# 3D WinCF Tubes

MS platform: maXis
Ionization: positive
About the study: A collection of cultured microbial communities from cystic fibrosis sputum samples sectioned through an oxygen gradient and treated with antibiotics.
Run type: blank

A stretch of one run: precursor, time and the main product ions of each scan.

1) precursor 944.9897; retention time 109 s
201.074|51.9
251.154|46.8
574.739|54.5
664.769|54.5
744.617|50.6
785.326|51.9
797.067|41.5
919.223|67.5
943.408|42.8
945.001|100.0

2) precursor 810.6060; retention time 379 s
135.000|10.7
155.051|13.4
166.159|15.0
184.071|100.0
264.268|12.8
271.020|10.3
361.144|10.9
588.256|11.9
698.048|10.5
747.620|13.4

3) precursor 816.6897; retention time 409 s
73.052|12.5
142.024|12.1
184.073|100.0
185.076|36.4
241.107|12.3
274.088|11.1
348.259|10.4
397.372|10.4
451.897|10.9
674.863|10.6

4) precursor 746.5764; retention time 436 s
86.094|10.7
121.103|12.2
125.999|12.0
184.073|100.0
265.258|11.9
339.283|11.4
577.516|12.2
605.544|63.0
606.548|31.9
606.603|12.0

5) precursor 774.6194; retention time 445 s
133.009|11.9
184.074|100.0
213.223|10.3
296.177|9.6
352.291|9.7
448.266|11.6
535.267|10.1
603.529|17.3
606.792|10.6
629.538|12.6

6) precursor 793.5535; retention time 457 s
184.074|100.0
185.079|14.7
186.089|15.9
604.548|15.4
605.551|76.1
606.553|43.4
607.560|18.0
633.588|15.6
733.443|17.3
783.573|14.9

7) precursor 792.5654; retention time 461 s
146.980|7.9
184.072|100.0
185.075|22.0
605.422|9.4
605.549|18.9
606.550|19.9
607.561|11.7
788.576|9.0
788.631|8.2
790.519|8.3

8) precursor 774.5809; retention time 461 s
105.111|9.0
184.074|100.0
185.076|13.6
339.311|9.6
387.288|15.0
530.184|10.2
602.538|9.3
604.532|9.8
605.546|9.6
771.604|9.1

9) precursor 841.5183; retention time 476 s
86.093|11.5
184.073|100.0
185.078|12.9
225.111|12.4
239.252|11.1
395.354|11.1
540.232|12.8
578.514|13.3
580.539|13.9
783.572|15.7

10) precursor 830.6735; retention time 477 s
86.096|9.9
105.115|9.8
184.073|100.0
185.075|17.7
551.497|15.7
566.311|9.5
575.497|15.4
689.639|10.2
690.651|9.7
809.762|9.5

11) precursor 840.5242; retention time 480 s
146.983|15.3
184.072|100.0
239.092|16.0
287.006|15.1
341.309|17.2
577.518|33.0
578.531|20.8
781.594|14.9
782.562|32.7
836.669|16.5

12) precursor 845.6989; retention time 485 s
88.042|13.4
146.980|12.8
184.073|100.0
275.208|13.4
306.929|11.6
729.421|14.3
751.571|12.0
782.575|23.2
783.570|11.0
788.641|17.7

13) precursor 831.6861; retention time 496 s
135.002|8.3
184.071|100.0
184.102|9.4
262.159|8.3
361.269|8.8
551.501|8.0
650.529|10.3
689.650|9.1
773.535|8.8
776.586|13.1

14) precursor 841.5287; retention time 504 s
184.072|100.0
185.079|10.0
348.949|10.9
578.518|9.9
597.491|8.9
723.487|9.2
724.487|13.3
782.570|22.7
783.570|18.2
784.572|10.3

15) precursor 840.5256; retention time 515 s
184.073|100.0
204.084|20.3
577.520|14.6
578.518|19.2
780.547|11.4
781.633|12.1
782.571|29.1
784.582|10.2
809.591|11.3
836.602|12.3

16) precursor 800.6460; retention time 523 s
86.094|4.6
104.107|7.4
184.073|100.0
185.075|14.8
231.161|5.2
339.292|10.6
614.486|5.2
621.476|4.9
723.496|6.2
798.550|5.8

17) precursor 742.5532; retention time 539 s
86.096|9.3
164.008|8.5
184.073|100.0
185.076|11.7
599.509|12.5
600.505|10.6
601.520|13.4
603.535|19.8
604.531|9.1
605.554|25.9

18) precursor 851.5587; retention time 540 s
87.041|16.9
146.981|32.0
184.073|100.0
577.516|21.1
578.534|17.9
721.477|18.1
782.564|37.7
783.569|18.1
848.736|18.1
849.643|17.9

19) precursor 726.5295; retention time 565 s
184.073|100.0
337.278|19.9
339.287|19.3
361.278|19.3
364.258|15.6
585.518|13.9
587.536|20.5
589.555|16.7
666.491|13.3
685.446|16.4

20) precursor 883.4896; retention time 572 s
184.072|17.3
283.020|13.9
305.981|100.0
306.983|42.4
603.533|36.9
604.523|17.1
605.545|21.2
606.550|14.7
880.476|15.9
883.486|24.5

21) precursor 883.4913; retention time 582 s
184.072|38.3
283.022|61.5
303.994|21.3
305.980|100.0
306.981|44.7
549.471|19.5
603.537|23.4
604.535|20.2
605.547|19.0
883.496|44.0

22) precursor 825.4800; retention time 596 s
125.011|7.3
184.073|100.0
305.979|54.2
306.982|11.4
317.197|7.9
642.576|8.7
694.059|7.7
766.408|7.3
766.563|9.7
825.483|17.6

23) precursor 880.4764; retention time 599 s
184.072|34.7
268.004|30.2
283.995|26.2
285.001|26.5
305.980|100.0
576.517|21.7
577.529|24.3
604.533|20.1
617.604|21.2
880.471|48.7

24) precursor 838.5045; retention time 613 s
183.797|24.9
184.074|100.0
322.023|22.2
577.523|25.2
722.485|25.8
725.547|26.3
777.595|28.5
780.554|46.6
781.551|48.2
782.560|30.6

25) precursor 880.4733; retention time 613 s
104.103|16.2
195.107|15.5
268.001|35.0
305.980|100.0
486.181|15.3
574.520|15.7
603.525|18.8
615.501|18.1
737.486|15.5
880.478|49.8

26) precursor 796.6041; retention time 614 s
184.073|100.0
185.075|24.2
542.506|25.3
613.530|23.1
653.541|29.0
722.492|19.6
725.562|24.2
726.549|20.1
735.522|18.3
779.366|18.0

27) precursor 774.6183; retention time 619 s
80.973|4.5
97.113|4.6
146.983|12.5
155.182|5.1
184.073|100.0
185.079|12.1
339.283|4.6
597.489|5.1
772.527|6.3
772.586|4.6

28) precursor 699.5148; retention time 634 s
157.125|5.4
184.074|100.0
206.139|8.2
233.175|5.9
273.194|5.7
279.184|4.4
429.281|5.6
603.542|10.4
605.545|6.0
695.269|4.4

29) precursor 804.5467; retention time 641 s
67.913|12.4
111.119|10.9
146.982|15.1
184.072|100.0
185.072|12.7
601.509|14.3
603.524|13.9
623.511|19.7
625.514|19.4
747.496|20.7

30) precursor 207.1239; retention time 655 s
105.062|14.7
107.056|18.3
108.069|14.3
124.090|11.8
132.142|13.7
148.083|28.6
149.071|14.3
150.065|100.0
166.164|14.1
190.105|12.0

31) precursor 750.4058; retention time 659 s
164.006|22.1
181.136|20.7
184.071|85.6
363.286|23.1
605.552|21.4
606.551|45.2
709.382|100.0
710.385|41.1
711.372|83.6
712.379|32.4

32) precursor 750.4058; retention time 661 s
101.067|16.6
184.073|40.5
185.073|24.6
207.212|17.3
605.553|32.1
651.532|16.6
709.382|100.0
710.385|64.6
711.382|73.8
712.378|31.2

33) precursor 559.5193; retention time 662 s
90.972|7.0
191.019|8.7
231.134|6.9
235.007|9.3
242.247|7.6
258.012|9.0
334.742|7.0
426.239|7.8
557.573|8.7
559.522|100.0

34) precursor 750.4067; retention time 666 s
184.077|8.9
328.141|3.5
709.382|100.0
710.286|3.1
710.385|36.2
711.382|45.8
712.381|19.2
713.384|4.3
747.495|3.2
750.401|6.4

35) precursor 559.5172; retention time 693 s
101.057|12.2
163.035|10.0
176.068|14.4
258.002|10.5
287.141|10.3
406.892|10.7
423.207|10.9
505.293|11.1
556.587|12.7
559.523|100.0

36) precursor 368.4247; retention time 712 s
126.972|14.1
145.099|16.9
176.067|14.8
197.080|12.7
244.131|13.1
245.176|18.5
321.962|19.3
324.324|27.5
324.385|13.9
368.424|100.0

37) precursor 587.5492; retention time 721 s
87.043|13.8
89.060|13.2
147.011|13.2
153.091|13.2
162.061|18.0
207.967|15.6
544.166|12.7
584.599|13.4
585.544|12.5
587.549|100.0

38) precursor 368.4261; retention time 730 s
102.072|13.5
104.012|11.1
147.014|14.6
200.981|12.4
230.144|10.2
231.119|12.4
240.132|12.4
335.309|14.1
341.203|10.7
368.428|100.0

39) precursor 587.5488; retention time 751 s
80.945|11.5
176.069|13.1
203.126|11.1
326.322|10.3
340.983|10.5
471.372|12.1
475.178|11.3
479.456|15.1
552.373|12.9
587.553|100.0

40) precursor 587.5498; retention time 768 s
216.921|16.1
283.070|12.9
291.225|13.4
295.915|14.7
400.992|12.9
411.718|13.4
544.303|15.7
584.345|12.9
584.609|27.2
587.553|100.0

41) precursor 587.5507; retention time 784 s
127.109|12.6
129.052|18.2
168.030|12.6
191.146|13.8
322.138|12.9
470.109|13.3
491.333|13.5
584.378|12.9
585.616|12.6
587.554|100.0

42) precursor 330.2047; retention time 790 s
91.050|20.1
109.965|22.5
124.085|100.0
134.100|23.7
138.000|19.5
148.085|59.9
165.114|97.9
202.107|23.1
231.125|24.5
240.271|19.5

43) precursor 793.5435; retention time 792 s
184.074|43.0
604.538|12.8
605.551|100.0
606.551|53.0
607.556|18.6
725.557|27.8
726.558|23.7
789.617|25.9
790.544|14.0
790.609|18.3
